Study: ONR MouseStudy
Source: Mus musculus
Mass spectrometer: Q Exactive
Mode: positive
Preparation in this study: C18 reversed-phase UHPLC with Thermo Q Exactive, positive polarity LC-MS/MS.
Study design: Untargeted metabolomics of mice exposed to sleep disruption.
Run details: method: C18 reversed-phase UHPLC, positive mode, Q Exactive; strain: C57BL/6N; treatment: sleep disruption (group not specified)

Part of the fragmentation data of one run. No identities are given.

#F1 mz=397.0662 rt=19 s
221.0336 (999); 239.0441 (734); 307.0328 (558); 263.0433 (520); 233.0499 (477)
289.0227 (428); 158.9959 (231); 325.0439 (112); 203.0531 (87); 116.9860 (85)
249.0277 (82); 217.0681 (79); 98.9753 (71); 281.0531 (70); 240.0488 (63)
234.0509 (63); 318.9698 (63); 224.0094 (61); 200.9849 (61); 177.0088 (57)
269.1523 (54); 73.0287 (48); 66.0304 (43)

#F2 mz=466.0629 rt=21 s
413.0141 (999); 385.0192 (576); 431.0259 (289); 211.0236 (268); 221.0085 (266)
414.0173 (208); 193.0132 (166); 357.0271 (162); 183.0287 (155); 329.0290 (130)
386.0238 (115); 239.0185 (86); 195.0294 (82); 369.0254 (42); 358.0269 (38)
165.0183 (38); 359.0407 (35); 387.0355 (34); 432.0287 (34); 339.0130 (30)

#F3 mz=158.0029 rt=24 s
125.0025 (999); 106.9920 (411); 97.0077 (330); 128.9507 (177); 55.9349 (156)
146.9614 (125); 135.9454 (93); 78.9972 (75); 153.9561 (58); 115.0866 (56)
56.9653 (48); 84.9599 (46); 139.0027 (44); 111.0081 (44); 111.9684 (38)
125.9610 (38); 90.9477 (37); 88.9686 (36); 98.0601 (36); 107.9502 (33)
112.0756 (32); 72.9375 (31); 113.0234 (30)

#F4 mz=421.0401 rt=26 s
244.9969 (999); 263.0071 (707); 415.0180 (139); 201.0074 (125); 313.0334 (125)
226.9867 (105); 264.0111 (92); 246.0008 (91); 421.0422 (79); 329.0287 (66)
397.0080 (43); 257.0457 (34); 339.0131 (33); 246.9997 (31); 153.0181 (31)

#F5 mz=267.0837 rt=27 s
244.9969 (999); 263.0073 (649); 267.0837 (307); 136.0619 (117); 226.9861 (84)
201.0073 (75); 221.9856 (68); 90.9477 (46); 239.9955 (46); 56.9653 (37)
230.9592 (37)

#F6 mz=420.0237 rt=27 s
244.9969 (999); 263.0073 (642); 415.0188 (140); 201.0072 (117); 397.0081 (96)
226.9860 (94); 246.0004 (63); 264.0105 (44); 182.9968 (37); 56.9653 (33)

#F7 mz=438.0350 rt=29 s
244.9969 (999); 263.0073 (640); 415.0188 (276); 397.0092 (188); 201.0069 (112)
226.9866 (110); 153.0183 (90); 245.9999 (81); 359.9526 (77); 264.0106 (42)
416.0226 (41); 395.9716 (35)

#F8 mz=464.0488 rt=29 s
429.0089 (999); 385.0193 (642); 345.0249 (618); 289.0339 (336); 383.0042 (287)
373.0195 (280); 153.0185 (219); 430.0109 (216); 357.0246 (188); 410.9977 (167)
317.0300 (162); 244.9969 (160); 401.0137 (153); 386.0235 (140); 329.0293 (138)
327.0113 (103); 237.0034 (98); 355.0077 (60); 263.0083 (58); 171.0291 (55)
346.0266 (52); 290.0363 (50); 226.9868 (47); 127.0389 (47); 302.9906 (47)
74.0966 (46); 204.9923 (44); 299.0201 (43); 211.0243 (43); 374.0224 (38)
197.0078 (35); 270.9763 (33); 413.0154 (31); 209.0083 (31); 208.9754 (31)

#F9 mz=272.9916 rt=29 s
244.9968 (999); 263.0072 (599); 251.0140 (361); 153.0183 (174); 249.0184 (134)
256.0194 (93); 201.0069 (89); 245.9997 (82); 84.9598 (71); 214.9930 (66)
226.9868 (65); 233.0032 (57); 264.0110 (51); 56.9653 (48); 230.0407 (36)
205.9636 (34); 231.0067 (34); 248.9898 (34)

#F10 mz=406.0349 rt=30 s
401.0298 (999); 339.0300 (495); 383.0195 (309); 153.0183 (232); 402.0338 (170)
384.0236 (69); 340.0337 (44); 357.0386 (34)

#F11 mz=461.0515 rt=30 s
244.9970 (999); 263.0071 (565); 415.0178 (291); 397.0071 (219); 226.9866 (97)
201.0073 (77); 246.0011 (65); 153.0186 (38); 264.0106 (30)

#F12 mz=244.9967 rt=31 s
244.9971 (999); 153.0182 (230); 56.9654 (152); 226.9868 (129); 74.0971 (70)
195.9122 (61); 135.0819 (59)

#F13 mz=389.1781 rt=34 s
389.1785 (999); 123.0440 (168); 140.0685 (75); 237.0506 (52); 261.0016 (41)
104.1346 (29)

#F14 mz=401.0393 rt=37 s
355.0334 (999); 226.9862 (956); 208.9754 (396); 401.0385 (347); 244.9968 (171)
356.0385 (136); 232.9276 (60); 263.0078 (50); 190.9670 (46); 189.0770 (45)
203.0240 (43); 95.0527 (41); 381.1673 (41); 225.8528 (39); 129.0546 (38)
256.0861 (34); 129.0184 (34)

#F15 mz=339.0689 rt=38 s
339.0689 (999); 290.8226 (17); 161.0800 (17); 170.1465 (16); 90.9652 (15)

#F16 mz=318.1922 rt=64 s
300.1808 (999); 174.0777 (941); 283.0594 (565); 265.0493 (242); 271.0600 (241)
301.1856 (217); 167.0339 (120); 150.0779 (106); 318.1918 (106); 107.0489 (90)
153.0183 (69); 109.8721 (51); 103.8943 (49); 75.8787 (44)

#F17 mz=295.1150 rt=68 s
295.1142 (999); 235.0590 (434); 263.0545 (265); 244.8846 (103); 272.9976 (58)
58.0657 (55); 90.9770 (53); 68.0380 (37)

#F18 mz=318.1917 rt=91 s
318.1921 (999); 174.0779 (107); 151.0392 (69); 150.0772 (55); 232.1205 (28)
300.1817 (24); 301.0708 (21); 152.0431 (17); 236.0296 (15); 175.0813 (14)

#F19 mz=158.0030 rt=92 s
125.0026 (999); 106.9920 (434); 128.9508 (407); 55.9349 (351); 97.0076 (339)
146.9613 (271); 135.9454 (211); 153.9559 (130); 125.9611 (107); 78.9972 (81)
88.9685 (78); 90.9478 (77); 107.9504 (65); 72.9374 (57); 112.0757 (32)

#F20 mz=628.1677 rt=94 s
139.0392 (999); 275.0547 (752); 291.0863 (451); 247.0599 (367); 459.0919 (345)
123.0441 (254); 163.0391 (134); 321.0599 (131); 303.0498 (102); 324.9897 (93)
328.0139 (82); 165.0534 (79); 165.1765 (75); 291.9270 (74); 423.0605 (73)
171.9802 (70); 93.9967 (63); 62.0881 (60); 54.0693 (51)

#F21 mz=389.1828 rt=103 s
389.1784 (999); 151.0390 (496); 225.0761 (294); 152.0425 (51); 209.1154 (50)
226.0791 (40); 227.1250 (21)

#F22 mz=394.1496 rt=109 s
303.0857 (999); 151.0390 (636); 304.0896 (229); 123.0440 (125); 139.0383 (116)
181.0490 (69); 181.0127 (60); 152.0423 (59); 195.0277 (49); 147.0442 (44)
163.0398 (43); 74.0605 (38); 165.0546 (38); 179.0344 (35); 372.0981 (31)
359.0448 (30)

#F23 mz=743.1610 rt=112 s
139.0389 (999); 123.0439 (199); 153.0183 (192); 163.0395 (110); 283.0579 (93)
179.0350 (76); 691.7669 (54); 91.9275 (51); 140.0423 (51); 231.9819 (50)
191.9238 (47); 136.0326 (47); 94.0295 (44)

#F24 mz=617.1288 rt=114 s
313.0333 (999); 465.0813 (971); 269.0440 (426); 466.0841 (269); 447.0689 (232)
421.0892 (188); 123.0436 (170); 257.0439 (117); 295.0216 (115); 270.0489 (113)
297.0386 (113); 314.0373 (111); 153.0183 (62); 422.0961 (45); 325.0342 (41)
299.0543 (34); 600.1179 (32); 163.0394 (32); 595.5189 (31)

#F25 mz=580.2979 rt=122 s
336.2027 (999); 580.2980 (387); 174.0774 (319); 318.1923 (189); 232.1194 (172)
337.2060 (158); 300.1815 (155); 150.0776 (123); 192.0879 (66); 83.0491 (43)
319.1935 (34)

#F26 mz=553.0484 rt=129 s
226.9865 (999); 208.9759 (486); 507.0446 (361); 244.9969 (210); 355.0350 (150)
525.0582 (144); 337.0228 (106); 153.0184 (105); 508.0472 (87); 250.9856 (74)
190.9658 (72); 268.9967 (71); 227.9902 (70); 263.0067 (32)

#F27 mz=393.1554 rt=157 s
163.0754 (999); 167.0339 (807); 149.0235 (448); 181.0862 (440); 150.0267 (281)
107.0490 (241); 211.0604 (209); 181.0505 (209); 179.0341 (117); 194.0570 (102)
137.0600 (91); 168.0379 (80); 165.0549 (76); 57.0705 (74); 189.0913 (70)
191.0713 (68); 208.0737 (62); 183.0658 (61); 212.0674 (54); 151.0393 (51)
81.0702 (50); 62.0604 (46)

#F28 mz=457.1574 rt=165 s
123.0440 (999); 303.0858 (704); 151.0391 (624); 167.0703 (315); 155.0703 (312)
167.0344 (267); 139.0390 (241); 153.0187 (77); 212.0995 (77); 304.0889 (77)
165.0546 (77); 211.0965 (74); 140.0466 (54); 193.0501 (51); 147.0440 (47)
305.0989 (47); 163.0393 (44); 137.0597 (43); 124.0469 (40); 215.0697 (37)
439.3271 (36); 354.0856 (35); 152.0429 (31); 154.8592 (30)

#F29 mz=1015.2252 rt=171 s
287.0544 (999); 151.0392 (896); 283.0598 (253); 259.0610 (176); 288.0581 (90)
271.0584 (62); 261.8213 (61); 993.0408 (53); 152.0431 (51); 318.0043 (48)
170.2223 (45)

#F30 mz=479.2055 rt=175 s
207.1016 (999); 161.0598 (763); 189.0911 (632); 137.0597 (236); 161.0964 (185)
107.0489 (118); 181.0490 (69); 195.1013 (66); 151.0753 (61); 123.0440 (55)
162.0627 (52); 153.0191 (49); 233.0820 (46); 190.0948 (45); 208.1043 (41)
175.0755 (38); 151.0379 (34); 180.1043 (32); 119.0490 (30)

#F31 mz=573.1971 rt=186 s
573.1968 (999); 411.1396 (235); 421.0930 (110); 137.0596 (96); 151.0389 (91)
269.0423 (76); 385.9097 (66); 153.0188 (65); 211.9300 (60); 385.8589 (58)
358.7244 (56); 392.9452 (55); 225.0762 (55); 224.9892 (50)

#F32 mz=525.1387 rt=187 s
287.0547 (999); 137.0596 (721); 288.0583 (168); 461.1227 (137); 315.0867 (44)
138.0630 (42); 147.0439 (39)

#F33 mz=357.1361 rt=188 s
137.0597 (999); 205.0496 (409); 325.1071 (300); 175.0748 (147); 233.0807 (141)
279.1013 (111); 90.9766 (109); 189.0906 (108); 357.1312 (92); 153.0190 (84)
311.1510 (82); 339.1247 (77); 205.0861 (77); 220.9343 (74); 123.0441 (69)
174.0684 (69); 120.0581 (65); 157.0652 (61); 301.8224 (58); 67.0540 (52)

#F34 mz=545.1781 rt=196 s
545.1775 (999); 302.1966 (375); 197.1325 (336); 217.1587 (132); 153.0182 (102)
137.0593 (98); 115.0391 (78); 247.2551 (74); 108.9356 (74); 56.0083 (71)
277.3230 (68); 99.9548 (67); 61.8989 (62); 274.0209 (61); 123.0363 (59)
133.0646 (58); 290.0241 (57)

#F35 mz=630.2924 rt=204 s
359.1489 (999); 327.1213 (399); 360.1532 (198); 151.0386 (177); 153.0548 (162)
153.0179 (58); 303.0843 (53); 328.1283 (36); 313.1068 (33)

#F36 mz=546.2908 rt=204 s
83.0493 (999); 302.1971 (955); 546.2902 (362); 217.1587 (235); 303.1999 (225)
55.0548 (100); 284.1858 (95); 199.1476 (64); 174.0784 (58); 226.9159 (52)
448.5392 (52); 150.0773 (50); 389.1235 (46)

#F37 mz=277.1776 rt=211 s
277.1772 (999); 107.0493 (164); 108.0525 (107); 235.1692 (34); 72.9858 (21)
73.9030 (19)

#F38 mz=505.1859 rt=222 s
107.0492 (999); 425.1406 (386); 457.1656 (288); 355.2631 (269); 351.1223 (226)
337.1079 (212); 279.1013 (202); 255.1016 (167); 137.0599 (167); 203.0703 (163)
397.1431 (155); 363.1227 (151); 407.1250 (132); 223.0747 (127); 458.1637 (108)
333.1119 (81); 439.1568 (80); 191.0693 (79); 247.0763 (77); 307.0962 (77)
301.0856 (73); 373.2740 (72); 177.0542 (70); 352.1255 (67); 426.1440 (66)
319.0977 (65); 108.0522 (65); 131.0486 (63); 379.1346 (63); 215.0703 (62)
121.0651 (61); 440.1555 (61); 283.0964 (60); 280.1069 (60); 248.0811 (59)
469.1638 (57)

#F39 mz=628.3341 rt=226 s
302.1967 (999); 174.0773 (238); 284.1862 (235); 628.3332 (190); 303.1997 (165)
192.0878 (120); 150.0774 (110); 83.0493 (76); 285.1895 (37); 55.0547 (36)

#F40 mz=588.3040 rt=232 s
302.1968 (999); 303.1992 (163); 83.0492 (160); 588.3008 (140); 174.0773 (136)
85.0286 (80); 192.0880 (71); 150.0771 (69); 284.1880 (63); 97.0282 (60)
109.0282 (50); 55.0548 (39); 127.0388 (37); 238.8550 (34); 202.9112 (34)
115.0560 (33); 447.8822 (32); 123.0444 (32); 96.9629 (32)
